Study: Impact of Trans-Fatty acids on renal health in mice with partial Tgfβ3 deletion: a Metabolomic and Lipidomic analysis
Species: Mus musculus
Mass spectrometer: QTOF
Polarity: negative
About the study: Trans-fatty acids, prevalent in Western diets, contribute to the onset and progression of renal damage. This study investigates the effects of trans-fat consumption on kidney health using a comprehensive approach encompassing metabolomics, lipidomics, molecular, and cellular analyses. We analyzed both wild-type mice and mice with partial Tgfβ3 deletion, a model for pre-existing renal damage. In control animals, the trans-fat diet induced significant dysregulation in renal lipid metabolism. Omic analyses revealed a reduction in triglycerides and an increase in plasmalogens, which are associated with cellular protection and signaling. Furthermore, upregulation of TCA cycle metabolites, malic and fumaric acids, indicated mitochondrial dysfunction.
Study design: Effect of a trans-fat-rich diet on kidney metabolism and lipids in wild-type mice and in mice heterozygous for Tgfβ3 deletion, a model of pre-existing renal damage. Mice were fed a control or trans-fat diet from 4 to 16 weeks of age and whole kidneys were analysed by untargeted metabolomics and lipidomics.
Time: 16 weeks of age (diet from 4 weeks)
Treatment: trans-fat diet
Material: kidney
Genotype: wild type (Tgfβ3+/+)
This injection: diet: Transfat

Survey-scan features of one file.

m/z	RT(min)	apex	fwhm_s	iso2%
164.895	33.37	3.7e3	42	-
207.968	33.39	5.4e3	537	-
142.896	33.41	3.7e3	37	-
204.940	33.42	6.5e3	37	-
144.897	33.42	5.5e3	39	-
202.939	33.42	5.3e3	37	-
142.944	33.42	4.4e3	90	-
198.941	33.42	3.7e3	38	-
160.893	33.44	5.8e3	40	-
143.898	33.44	5.0e3	38	-
140.900	33.44	4.9e3	39	-
201.941	33.44	4.4e3	36	-
145.896	33.44	4.2e3	37	-
176.909	33.44	3.8e3	31	-
146.938	33.46	7.6e4	576	-
221.947	33.46	2.5e4	734	-
58.959	33.46	2.0e4	567	-
336.859	33.46	1.4e4	11	-
189.932	33.46	6.7e3	107	-
335.862	33.46	6.3e3	13	-
319.889	33.47	7.5e3	9	-
324.882	33.47	5.6e3	41	-
174.956	33.49	7.9e4	9	8
102.949	33.49	7.3e4	578	-
130.966	33.49	4.0e4	9	-
320.886	33.49	3.7e4	8	29
304.913	33.49	2.4e4	8	14
158.979	33.49	1.4e4	14	-
114.989	33.49	1.1e4	16	-
132.959	33.49	9.8e3	780	-
288.936	33.49	8.5e3	8	28
466.821	33.49	6.1e3	8	-
100.953	33.49	5.4e3	775	-
450.844	33.49	3.8e3	8	-
894.942	33.51	9.7e3	57	-
88.970	33.51	9.7e3	770	-
132.868	33.51	8.8e3	15	-
159.982	33.51	5.0e3	728	-
177.957	33.51	4.2e3	637	-
276.896	33.51	3.9e3	9	-
136.863	33.51	3.8e3	15	-
468.821	33.51	3.8e3	6	-
91.912	33.52	2.2e4	16	-
92.920	33.52	1.2e4	15	-
136.910	33.52	1.1e4	16	-
134.865	33.52	1.1e4	14	-
944.938	33.52	8.9e3	58	-
180.900	33.52	8.1e3	15	-
110.982	33.52	7.6e3	8	-
437.814	33.52	6.3e3	6	42
191.949	33.52	5.0e3	6	-
163.927	33.52	3.9e3	22	-
307.856	33.54	1.8e4	7	11
217.861	33.54	1.5e4	7	-
173.871	33.54	1.2e4	6	-
338.874	33.54	1.2e4	27	-
129.881	33.54	9.2e3	30	-
218.869	33.54	7.9e3	73	-
135.903	33.54	7.8e3	15	-
93.910	33.54	7.1e3	17	-
262.859	33.54	6.7e3	84	-
90.905	33.54	5.6e3	16	-
263.866	33.54	5.3e3	7	-
94.917	33.54	5.0e3	16	-
830.947	33.54	4.9e3	61	-
453.788	33.54	4.2e3	6	-
138.907	33.54	4.0e3	19	-
92.995	33.56	2.1e4	11	-
228.991	33.56	1.7e4	6	-
278.987	33.56	6.5e3	6	-
142.993	33.56	6.3e3	9	-
780.950	33.56	5.8e3	67	-
208.984	33.56	4.0e3	9	-
130.993	33.57	1.2e5	6	-
180.989	33.57	6.9e4	6	-
230.986	33.57	5.8e4	7	-
280.983	33.57	4.5e4	8	-
330.980	33.57	4.2e4	9	-
380.977	33.57	3.8e4	10	-
430.974	33.57	3.5e4	11	-
480.971	33.57	3.2e4	10	-
98.955	33.57	2.2e4	11	-
265.148	33.57	1.4e4	19	-
172.991	33.57	1.2e4	6	-
194.989	33.57	6.7e3	6	-
125.873	33.59	1.2e5	5	-
127.870	33.59	7.8e4	5	-
160.842	33.59	5.2e4	4	-
162.839	33.59	4.6e4	4	37
156.997	33.59	4.5e4	8	-
325.185	33.59	3.4e4	13	-
530.967	33.59	3.0e4	56	-
580.964	33.59	2.6e4	53	-
694.956	33.59	2.0e4	55	-
644.959	33.59	1.5e4	57	-
311.169	33.59	1.5e4	13	-
141.868	33.59	1.5e4	5	-
129.868	33.59	1.3e4	6	-
594.963	33.59	1.2e4	54	-
215.887	33.59	1.0e4	5	-
